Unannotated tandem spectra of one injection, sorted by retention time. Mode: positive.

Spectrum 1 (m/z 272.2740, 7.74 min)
M/Z	62.0602	63.0623	71.0865	81.0683	83.0849	85.0998	95.0855	109.1009	111.1178	123.1165	150.1303	193.1333	193.2077	194.1398	211.2045	254.2461	255.2316	256.2367
Rel. Int.	86.3	5.5	9.6	10.0	5.9	12.5	9.2	11.2	16.4	3.5	9.3	17.1	2.8	4.4	5.4	34.5	100.0	16.9

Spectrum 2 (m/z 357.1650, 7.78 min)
M/Z	69.0324	89.0414	95.0852	106.0502	151.0228	161.1330	179.0849	236.8618	261.0185	262.1125	266.1392	267.0652	269.0832	297.2345	317.2101	319.2254	335.1351	338.1605
Rel. Int.	19.4	20.2	38.5	83.2	18.3	29.1	19.0	20.6	24.5	19.8	19.4	25.3	21.8	23.7	100.0	45.1	19.0	19.0

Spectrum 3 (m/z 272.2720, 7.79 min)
M/Z	62.0583	81.0710	86.0634	88.0775	95.0848	97.0630	109.1031	123.1179	151.9046	192.9299	207.2119	211.2060	213.0698	235.1704	254.2407	254.2526	255.2305	256.2272
Rel. Int.	100.0	27.9	15.3	18.5	26.4	29.6	33.8	15.5	15.3	14.8	14.6	22.7	34.1	27.0	17.2	15.7	64.1	17.3

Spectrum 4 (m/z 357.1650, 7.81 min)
M/Z	91.0559	106.0502	136.9276	187.1090	236.8661	240.2087	275.9031	277.9321	278.9651	316.9268	317.2070	318.2057	319.2282	325.3130	325.3268	340.1991	341.0174	341.2596
Rel. Int.	35.2	18.2	11.6	13.1	10.1	12.2	11.0	10.7	11.2	10.1	100.0	35.9	34.5	11.1	14.3	15.2	12.3	12.0

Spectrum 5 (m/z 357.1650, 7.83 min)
M/Z	136.1209	142.9494	227.1222	236.8590	240.2703	253.1416	256.8688	297.2334	315.1361	317.2126	318.2072	319.2018	319.2234	321.2337	325.3317	331.1879	339.3017	341.1223
Rel. Int.	15.5	13.9	17.9	18.3	26.2	31.3	13.6	17.7	13.9	100.0	20.4	16.9	13.4	24.9	15.0	13.4	29.4	37.7

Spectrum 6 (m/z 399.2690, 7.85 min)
M/Z	57.0699	83.0865	98.9844	101.0964	102.1001	111.0431	125.0012	143.0107	199.0728	200.0781	225.0885	243.0996	283.2659	299.1623	300.1665	357.1454	358.1483	361.1664
Rel. Int.	4.0	12.2	3.0	20.7	2.0	2.0	1.9	10.8	100.0	6.5	3.1	5.7	3.3	51.9	5.4	15.7	4.3	1.9

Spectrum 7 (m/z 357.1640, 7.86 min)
M/Z	81.0698	95.0827	136.1154	177.1714	178.1383	209.1901	236.8565	236.9861	240.2706	253.1445	261.9039	283.0974	297.2428	317.1936	317.2132	319.2255	325.3310	357.1663
Rel. Int.	15.6	6.3	6.4	6.7	6.4	6.3	13.1	6.3	14.9	100.0	8.3	7.1	8.0	10.1	6.8	22.0	14.1	17.1

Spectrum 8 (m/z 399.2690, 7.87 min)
M/Z	57.0704	83.0856	98.9848	101.0969	102.0978	124.9991	143.0111	199.0735	200.0770	225.0896	243.0974	283.2657	296.2982	299.1616	300.1646	357.1485	358.1485	359.1485
Rel. Int.	3.8	12.8	5.1	20.5	3.4	2.7	11.4	100.0	7.1	2.3	3.3	1.9	2.7	49.1	8.5	9.6	4.9	1.7

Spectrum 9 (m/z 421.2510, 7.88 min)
M/Z	146.9826	203.0436	221.0553	321.1436	322.1479	341.1726
Rel. Int.	35.0	7.5	11.6	100.0	16.9	7.0

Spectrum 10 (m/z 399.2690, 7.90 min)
M/Z	83.0870	98.9834	101.0642	101.0962	111.0458	129.0542	143.0091	199.0727	200.0734	283.2668	284.2614	296.2954	299.1612	300.1667	311.2999	357.1467	358.1512	359.1462
Rel. Int.	17.4	5.3	5.2	48.6	3.4	4.7	15.4	100.0	8.4	14.0	4.2	14.0	50.8	6.1	3.4	91.4	34.6	9.0

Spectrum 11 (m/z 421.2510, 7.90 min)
M/Z	142.0933	146.9831	153.0566	203.0447	221.0539	239.1569	241.1749	321.1449	322.1383	322.1555	323.1455	323.2321	341.1710	343.1356	382.4085
Rel. Int.	2.7	23.4	3.1	10.8	12.2	3.0	2.8	100.0	10.7	5.8	3.4	2.8	20.9	5.2	3.4

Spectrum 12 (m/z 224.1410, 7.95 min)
M/Z	58.0654	60.0811	79.0538	91.0539	93.0709	94.0737	99.9706	100.1133	101.9506	119.0511	121.0648	121.0740	137.9670	142.9763	143.1176	143.9579	165.0555	166.0603
Rel. Int.	3.9	2.5	5.0	2.7	42.1	3.5	2.3	9.6	3.6	3.4	31.4	7.8	2.3	2.7	2.9	2.5	100.0	14.1

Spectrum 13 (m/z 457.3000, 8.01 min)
M/Z	71.0499	83.0862	101.0602	111.0453	129.0557	141.0916	147.0658	193.1231	211.1335	212.1371	229.1441	230.1481	329.2327	339.1806	357.1910	421.2579	439.2683	440.2733
Rel. Int.	6.6	29.2	10.8	34.9	79.6	12.5	16.9	10.2	100.0	13.3	79.1	10.1	15.5	20.6	8.3	6.8	18.9	6.4

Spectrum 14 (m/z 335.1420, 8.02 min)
M/Z	149.1454	195.1030	212.2398	221.0792	237.0249	245.0410	252.8839	254.0352	254.8776	256.0872	256.2636	263.2397	268.2711	279.1801	284.2130	297.2182	299.1798	303.3055
Rel. Int.	11.4	12.0	17.4	11.7	13.5	13.8	100.0	16.5	62.5	11.3	25.1	32.1	11.1	11.5	11.1	15.1	13.5	16.1

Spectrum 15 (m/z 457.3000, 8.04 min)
M/Z	71.0505	83.0862	101.0600	111.0455	129.0555	141.0927	147.0674	193.1230	211.1342	212.1374	229.1444	230.1473	329.2331	339.1825	357.1913	421.2576	439.2704	440.2729
Rel. Int.	5.0	28.9	10.5	30.4	85.9	16.5	15.9	11.4	100.0	19.1	74.1	13.7	12.5	18.4	6.9	7.1	18.1	5.3

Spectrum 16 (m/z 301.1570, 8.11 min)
M/Z	91.0528	95.0863	105.0689	155.1059	164.9304	165.9800	166.9728	166.9835	169.9689	203.0899	212.2369	218.9352	223.1080	245.0786	247.0612	248.1645	260.8891	285.1744
Rel. Int.	30.9	14.8	10.2	10.3	13.2	100.0	9.5	16.3	12.0	12.0	41.7	16.2	29.7	16.7	10.2	10.1	10.6	10.5

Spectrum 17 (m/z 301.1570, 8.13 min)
M/Z	121.0111	137.0107	164.9248	165.9779	189.1635	203.0947	212.2419	223.1066	223.1248	227.1022	237.9523	241.2429	248.1602	261.2379	285.1705	286.0769	287.1417	287.2546
Rel. Int.	54.3	17.8	19.6	56.6	18.7	100.0	76.3	55.4	24.3	18.7	18.0	29.1	26.3	16.5	69.6	16.0	49.5	17.5

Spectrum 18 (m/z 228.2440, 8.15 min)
M/Z	69.0695	71.0858	74.0604	88.0764	101.9666	102.0909	106.0022
Rel. Int.	18.4	13.5	14.0	100.0	13.7	76.4	33.8

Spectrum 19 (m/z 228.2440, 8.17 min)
M/Z	67.0541	74.0592	88.0772	95.0840	96.9974	100.0763	101.9642	102.0934	109.1045	112.0661	123.1169	133.1016	145.9463	148.9088	148.9792	187.0560	217.8923
Rel. Int.	17.2	22.0	52.0	35.8	14.1	14.1	31.1	100.0	17.0	16.0	28.7	18.8	24.1	23.0	17.1	19.5	14.3

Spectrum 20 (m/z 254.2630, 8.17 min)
M/Z	83.0864	85.0712	88.0766	95.0853	102.0890	154.1601	172.1705	173.1729	174.1749	175.0957	242.0415
Rel. Int.	2.5	1.4	2.4	1.3	1.7	1.8	100.0	8.9	1.6	1.4	1.0

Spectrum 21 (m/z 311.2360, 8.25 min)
M/Z	57.0690	67.0530	91.0546	95.0861	97.1002	109.0699	149.0227	179.1371	199.0664	214.1223	254.1194	255.1202	255.1298	257.2490	268.2568	270.2755	273.1982	293.2530
Rel. Int.	14.4	13.2	55.9	32.7	45.7	13.0	62.9	14.4	13.4	14.7	100.0	46.7	19.2	21.2	47.8	16.2	14.4	16.9

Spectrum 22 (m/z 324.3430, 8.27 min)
M/Z	83.0836	108.0822	284.3001
Rel. Int.	68.5	100.0	87.4

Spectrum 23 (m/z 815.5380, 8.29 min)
M/Z	815.4164	815.5117	815.6113
Rel. Int.	1.0	100.0	1.1

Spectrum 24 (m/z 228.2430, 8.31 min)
M/Z	102.0952	174.1275
Rel. Int.	86.1	100.0

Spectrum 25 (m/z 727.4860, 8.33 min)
M/Z	727.4593
Rel. Int.	100.0

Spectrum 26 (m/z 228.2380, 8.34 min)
M/Z	58.0663	62.0652	71.0843	101.9635	102.0936	121.1019	131.0615	148.9076	149.1272	149.9922	161.0749	167.0833	189.9370	190.0962	201.0811	207.0633	212.0685	212.2381
Rel. Int.	100.0	30.2	26.5	61.9	56.8	33.8	41.7	40.3	28.8	27.3	30.2	27.3	39.6	27.3	32.4	78.4	42.4	48.9

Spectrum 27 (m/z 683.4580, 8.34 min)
M/Z	371.1670
Rel. Int.	100.0

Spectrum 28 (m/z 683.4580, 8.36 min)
M/Z	683.4337	683.5117	683.5448
Rel. Int.	100.0	0.6	0.6

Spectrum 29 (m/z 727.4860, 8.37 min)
M/Z	689.4241	690.3416
Rel. Int.	85.6	100.0

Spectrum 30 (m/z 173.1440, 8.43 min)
M/Z	91.0522	117.0715	129.0688	131.0863	132.0895
Rel. Int.	1.3	2.5	1.2	100.0	10.9

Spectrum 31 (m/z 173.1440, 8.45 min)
M/Z	91.0556	129.0686	131.0862	132.0889	158.0838
Rel. Int.	3.2	2.0	100.0	13.3	2.2

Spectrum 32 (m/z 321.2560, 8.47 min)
M/Z	63.9808	69.0682	83.0850	95.0856	97.1047	139.0397	159.0444	190.1673	235.1670	279.1089	281.2470	282.2186	282.3166	304.9523	307.2708	317.3807
Rel. Int.	38.1	35.6	87.9	61.0	57.8	90.3	48.4	46.8	35.8	37.4	89.0	56.3	49.5	37.9	100.0	37.9

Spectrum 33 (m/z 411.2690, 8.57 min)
M/Z	371.1637	372.1679	373.1621
Rel. Int.	100.0	18.2	5.1

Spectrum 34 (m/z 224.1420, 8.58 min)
M/Z	58.0662	79.0537	81.0713	91.0570	93.0704	99.9716	100.1118	101.1154	119.0485	121.0656	138.9690	143.1183	144.1373	147.0813	165.0547	166.0561	171.0759	182.9597
Rel. Int.	7.2	8.7	4.0	3.0	38.9	4.4	7.9	4.1	7.0	44.2	3.2	4.9	2.5	25.0	100.0	11.2	5.5	6.2

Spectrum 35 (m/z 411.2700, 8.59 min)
M/Z	371.1628	372.1649	373.1577
Rel. Int.	100.0	20.8	5.6

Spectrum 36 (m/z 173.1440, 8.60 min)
M/Z	84.0450	90.0800	107.0876	108.0511	117.0698	118.0630	129.0677	130.0851	131.0864	132.0559	132.0883	133.0583	133.0675	134.0978	147.0538	149.0246	158.0683	158.0839
Rel. Int.	3.1	2.3	3.0	1.8	2.7	3.9	4.2	1.7	100.0	2.1	10.2	2.6	5.3	2.0	3.4	3.7	4.0	3.3

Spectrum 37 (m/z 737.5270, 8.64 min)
M/Z	281.0486	321.2385	341.0252	357.1428	371.1628	372.1633	441.3022
Rel. Int.	7.5	7.9	5.0	5.1	100.0	11.8	11.3

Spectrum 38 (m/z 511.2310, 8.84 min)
M/Z	371.1620	372.1662
Rel. Int.	100.0	64.7

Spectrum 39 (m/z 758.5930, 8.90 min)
M/Z	184.0735	185.0761	221.0860	281.0515	282.0461	283.0511	341.0141	355.0708	415.0355	429.0870	430.0951	503.1071	504.1092	505.1009	589.4748	719.3209	719.3474	720.3378
Rel. Int.	100.0	8.2	3.7	12.9	4.3	3.0	4.6	5.7	3.9	8.9	4.6	11.1	4.7	3.8	3.4	3.4	7.6	3.9

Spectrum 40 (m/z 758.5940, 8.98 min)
M/Z	184.0734	185.0766	221.0834	281.0511	282.0533	283.0481	341.0190	355.0707	356.0728	415.0357	429.0923	430.0952	503.1044	504.1085	575.4971	587.4661	589.4777	719.3326
Rel. Int.	100.0	5.5	4.2	17.9	3.6	2.6	5.0	4.0	2.5	3.5	5.5	2.6	9.7	5.9	2.7	2.5	1.9	4.0

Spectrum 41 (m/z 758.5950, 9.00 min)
M/Z	184.0740	185.0751	221.0833	222.0841	281.0518	282.0516	283.0491	342.0233	355.0686	415.0414	429.0886	430.0939	431.0856	503.1047	504.1109	505.1028	587.4717	589.4759
Rel. Int.	100.0	4.5	6.0	1.5	14.3	6.1	1.7	1.8	8.8	3.8	10.0	3.3	2.2	7.3	5.4	4.0	1.7	2.2

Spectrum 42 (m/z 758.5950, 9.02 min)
M/Z	184.0738	185.0778	221.0880	281.0513	282.0504	283.0515	295.1044	341.0175	355.0700	356.0672	415.0383	429.0904	430.0878	503.1069	504.1070	505.1049	589.4771	719.3326
Rel. Int.	100.0	6.2	4.0	12.5	2.5	2.7	2.2	3.5	3.6	2.8	4.1	8.7	3.9	11.3	3.8	3.5	3.5	3.0

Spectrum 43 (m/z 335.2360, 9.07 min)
M/Z	75.8825	105.0262	111.1191	135.1169	163.1490	193.0341	195.0981	195.1099	234.8693	252.8687	252.8877	254.8727	254.8882	256.2635	256.8777	257.2734	264.8009	303.2365
Rel. Int.	25.9	17.3	42.6	32.3	24.9	23.0	100.0	25.2	24.9	33.9	85.8	26.4	24.3	68.5	19.5	20.3	18.3	16.4

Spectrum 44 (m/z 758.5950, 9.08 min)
M/Z	184.0744	185.0779	221.0863	281.0521	282.0517	283.0489	295.1010	341.0190	355.0716	357.0744	415.0372	429.0903	430.0923	503.1081	504.1079	505.1071	587.4636	719.3356
Rel. Int.	100.0	6.6	5.1	15.6	4.3	3.1	1.5	3.7	6.8	1.6	4.6	9.9	4.2	8.5	6.0	2.9	2.4	1.6

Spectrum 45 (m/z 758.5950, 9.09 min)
M/Z	147.0654	184.0742	185.0771	207.0351	221.0894	281.0518	282.0562	295.1057	341.0161	355.0691	415.0345	429.0890	430.0889	431.0847	503.1089	504.1096	505.1037	587.4674
Rel. Int.	2.5	100.0	5.7	1.9	4.1	23.0	3.1	2.2	4.6	7.0	4.2	10.9	5.9	3.1	13.4	4.9	4.4	2.5

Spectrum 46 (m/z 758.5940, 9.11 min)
M/Z	147.0624	184.0740	185.0787	221.0839	281.0517	282.0492	283.0494	341.0157	355.0715	415.0360	429.0912	430.0905	431.0824	503.1088	504.1093	505.1015	575.5010	589.4778
Rel. Int.	2.5	100.0	3.8	5.1	19.9	4.5	4.0	4.3	4.8	4.3	11.1	6.1	2.5	10.9	5.6	3.1	2.6	4.1

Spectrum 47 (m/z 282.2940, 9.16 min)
M/Z	83.0852	85.0301	88.0748	200.2013	201.2038	240.2292
Rel. Int.	2.1	1.2	1.8	100.0	17.0	1.2

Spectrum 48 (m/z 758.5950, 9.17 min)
M/Z	184.0737	185.0778	221.0838	281.0514	282.0495	283.0490	295.1018	341.0196	355.0723	415.0371	429.0880	430.0845	503.1066	504.1070	505.1032	575.5002	587.4683	589.4852
Rel. Int.	100.0	6.0	4.5	20.3	5.8	3.7	2.5	5.2	5.3	4.0	11.1	4.2	12.6	5.6	6.3	2.3	2.7	3.8

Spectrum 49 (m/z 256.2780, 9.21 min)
M/Z	88.0764	102.0916	116.1075
Rel. Int.	100.0	70.9	16.9

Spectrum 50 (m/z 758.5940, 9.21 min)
M/Z	184.0742	185.0761	221.0845	281.0518	282.0511	339.2492	340.2621	341.0168	355.0696	356.0783	415.0299	429.0899	430.0915	503.1083	504.1075	505.1059	589.4766	719.3369
Rel. Int.	100.0	4.3	6.0	22.7	5.4	12.5	3.0	5.3	7.1	3.0	4.5	8.3	3.5	13.6	6.5	5.1	2.8	3.1

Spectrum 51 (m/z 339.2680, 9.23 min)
M/Z	240.2293	240.2470	256.2642	301.0836
Rel. Int.	100.0	35.1	74.0	52.7

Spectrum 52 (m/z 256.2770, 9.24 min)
M/Z	57.0697	71.0833	81.0709	88.0762	95.0843	97.1053	98.0660	102.0915	114.0951	121.1051	136.9312	172.0210	175.0918	175.1509	240.2631	243.0401
Rel. Int.	29.0	32.5	19.0	100.0	23.1	24.2	16.3	87.7	25.4	21.2	54.2	15.8	18.8	23.8	27.9	18.3

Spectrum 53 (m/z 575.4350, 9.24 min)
M/Z	81.0721	83.0853	97.1019	109.1018	111.1175	177.1072	239.2358	262.9097	265.2520	382.8644	495.1090	533.4595
Rel. Int.	26.2	56.6	73.6	45.1	37.8	28.6	31.7	28.9	100.0	30.8	47.6	36.6

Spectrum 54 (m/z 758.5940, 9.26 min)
M/Z	147.0673	184.0738	185.0771	221.0850	281.0529	282.0519	283.0521	341.0132	355.0717	415.0340	429.0914	430.0890	431.0885	503.1068	504.1066	505.1043	589.4824	719.3374
Rel. Int.	2.6	100.0	5.5	6.5	24.1	5.9	2.6	3.9	6.8	5.7	9.4	5.0	3.6	12.6	6.5	5.0	2.9	2.4

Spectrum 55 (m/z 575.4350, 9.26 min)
M/Z	83.0851	95.0868	97.1016	111.1194	121.1044	123.1175	125.0988	135.1171	137.1311	149.1325	151.1540	239.2400	247.2393	265.2514	318.2468	357.1466	495.1163	533.4722
Rel. Int.	50.3	31.4	83.0	57.1	42.6	55.5	25.3	47.6	26.7	33.3	32.0	50.9	37.0	100.0	22.7	33.2	32.5	42.1

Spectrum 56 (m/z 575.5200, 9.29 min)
M/Z	69.0678	81.0702	83.0873	85.1021	89.0621	95.0850	97.1027	109.1032	111.1186	121.1015	153.0887	163.1496	221.2309	239.2375	265.2527	369.3159	495.1090	533.4438
Rel. Int.	29.5	32.8	75.3	36.0	22.0	26.7	77.9	30.8	59.8	25.2	23.8	24.0	30.3	44.5	100.0	18.6	48.1	19.1

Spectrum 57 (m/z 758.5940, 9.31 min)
M/Z	184.0739	185.0770	221.0845	281.0508	282.0512	283.0497	341.0173	342.0191	355.0704	415.0367	429.0891	430.0885	431.0843	503.1094	504.1089	505.1078	587.4710	589.4846
Rel. Int.	100.0	6.9	7.1	24.9	7.2	4.1	5.5	2.7	7.3	5.6	12.1	6.8	3.8	14.9	5.5	6.9	2.8	3.4

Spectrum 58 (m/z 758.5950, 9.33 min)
M/Z	184.0738	185.0774	221.0826	281.0501	282.0534	283.0441	295.0995	341.0156	355.0702	415.0348	429.0884	430.0877	431.0853	503.1066	504.1073	505.1085	589.4819	719.3228
Rel. Int.	100.0	4.3	5.8	23.6	5.1	3.5	3.8	7.5	7.9	4.4	12.6	5.3	2.7	13.7	9.4	4.2	4.0	3.1

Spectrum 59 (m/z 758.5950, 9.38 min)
M/Z	184.0735	185.0770	221.0843	281.0504	282.0537	283.0502	295.1046	341.0174	355.0708	356.0719	415.0388	429.0873	430.0872	431.0909	503.1068	504.1112	505.1017	589.4803
Rel. Int.	100.0	8.4	8.9	30.4	8.8	3.9	3.5	7.9	11.1	3.7	4.7	14.3	7.0	4.4	18.3	6.6	9.1	4.0

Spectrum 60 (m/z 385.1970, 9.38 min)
M/Z	97.1023	105.0720	111.1142	137.1337	164.9262	198.2336	233.2179	242.0949	247.2454	269.2493	271.2440	324.3283	343.1293	344.1402	347.2223	366.3344	367.3364	368.3871
Rel. Int.	31.1	38.1	20.7	16.4	31.0	20.3	14.0	17.8	23.6	15.6	22.8	100.0	41.2	34.1	18.9	29.4	25.0	49.4

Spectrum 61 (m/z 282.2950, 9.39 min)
M/Z	69.0699	81.0711	83.0867	95.0867	97.0647	97.1019	100.0766	109.1015	111.0802	111.1166	114.0922	121.1014	135.1181	149.1330	156.1389	163.1491	247.2420	265.2520
Rel. Int.	23.3	25.1	38.2	26.6	17.2	54.1	24.4	25.7	18.2	38.2	33.1	32.8	46.9	24.4	19.8	23.8	89.8	100.0

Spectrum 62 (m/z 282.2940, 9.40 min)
M/Z	69.0695	81.0704	83.0861	95.0862	97.1016	109.1017	111.0818	111.1169	114.0919	121.1023	128.1076	135.1176	149.1329	163.1478	177.1653	247.2421	248.2450	265.2524
Rel. Int.	21.3	18.5	44.7	25.8	57.2	23.4	18.2	34.7	30.2	31.1	26.1	37.7	38.5	18.5	18.1	100.0	24.4	86.7

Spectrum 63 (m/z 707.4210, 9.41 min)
M/Z	706.5217	707.3976	707.4857
Rel. Int.	1.0	100.0	5.1

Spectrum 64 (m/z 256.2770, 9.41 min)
M/Z	71.0863	85.1000	102.0905	240.2691	253.2078
Rel. Int.	82.3	81.8	100.0	79.8	99.4

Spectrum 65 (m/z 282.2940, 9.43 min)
M/Z	69.0708	81.0706	83.0859	95.0859	97.1016	109.1020	111.1171	114.0922	121.1023	128.1066	135.1180	149.1334	163.1493	177.1649	247.2425	248.2461	265.2528	266.2562
Rel. Int.	18.6	22.9	40.8	33.4	57.3	26.3	34.1	28.3	24.9	21.0	36.4	34.7	23.9	17.1	100.0	17.6	78.8	19.1

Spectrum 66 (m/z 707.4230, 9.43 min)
M/Z	707.3165	707.3969	707.4789
Rel. Int.	0.6	100.0	4.3

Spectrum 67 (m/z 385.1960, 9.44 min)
M/Z	57.0691	105.0695	129.0567	149.0252	155.0959	171.1019	247.2360	267.1073	282.2254	283.2695	289.8569	297.2723	324.3265	325.3302	343.1259	347.2599	366.3381	368.3106
Rel. Int.	28.6	33.4	18.5	35.0	22.4	35.7	18.4	20.5	35.0	20.7	17.5	43.7	100.0	23.2	35.5	22.9	32.1	20.7

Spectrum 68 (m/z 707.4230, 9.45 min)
M/Z	706.5086	707.3967	707.4922	707.5587	707.6241
Rel. Int.	1.5	100.0	5.8	0.6	0.7

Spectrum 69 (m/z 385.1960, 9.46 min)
M/Z	71.0869	95.0851	103.0835	105.0731	149.0248	164.9301	177.1715	247.2392	280.2077	324.3267	343.0184	343.2196	345.2375	347.2437	348.2997	366.3322	367.3347	368.3863
Rel. Int.	23.6	16.6	19.6	17.9	33.2	22.2	16.4	18.1	26.7	100.0	17.5	29.0	17.1	18.3	15.4	14.4	26.6	15.4

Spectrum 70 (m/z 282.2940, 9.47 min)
M/Z	81.0699	83.0860	95.0857	97.0668	97.1022	109.1008	111.1168	114.0930	121.1020	123.1178	135.1168	142.1214	149.1362	163.1478	177.1654	247.2420	248.2493	265.2513
Rel. Int.	36.0	62.3	31.8	24.9	47.1	33.6	39.3	26.2	45.9	25.0	47.4	25.7	24.5	25.5	23.5	93.4	25.4	100.0

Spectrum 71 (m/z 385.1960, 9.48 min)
M/Z	105.0688	107.9650	109.1014	135.1149	149.0213	154.1247	157.1516	179.9629	192.1399	215.1759	219.8595	324.3286	343.1333	367.3331	368.3829
Rel. Int.	46.0	23.4	31.7	32.6	29.7	29.4	20.6	21.7	21.2	25.5	29.4	100.0	48.7	24.8	39.2

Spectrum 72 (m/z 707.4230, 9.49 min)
M/Z	371.1654	385.1769
Rel. Int.	70.5	100.0

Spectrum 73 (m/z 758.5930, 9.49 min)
M/Z	184.0741	185.0764	221.0835	281.0511	282.0532	283.0473	341.0182	355.0706	356.0780	385.1752	415.0395	429.0889	430.0890	503.1079	504.1085	505.1103	589.4794	719.3358
Rel. Int.	100.0	7.0	4.5	20.5	6.0	3.7	6.8	7.8	2.4	2.3	4.5	8.5	5.8	17.1	6.0	4.6	4.3	6.0

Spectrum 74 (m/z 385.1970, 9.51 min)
M/Z	105.0655	105.0726	147.1170	149.0285	164.9300	178.1954	199.1432	202.0820	236.7270	268.1256	280.2112	324.3266	325.3284	326.2993	326.9580	326.9801	343.1355	347.2426
Rel. Int.	18.8	24.8	21.1	25.2	36.3	21.5	20.5	23.5	18.8	20.1	21.1	100.0	34.8	20.3	21.9	37.7	26.4	23.1

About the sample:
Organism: Camellia sinensis
Run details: material: green tea
Title: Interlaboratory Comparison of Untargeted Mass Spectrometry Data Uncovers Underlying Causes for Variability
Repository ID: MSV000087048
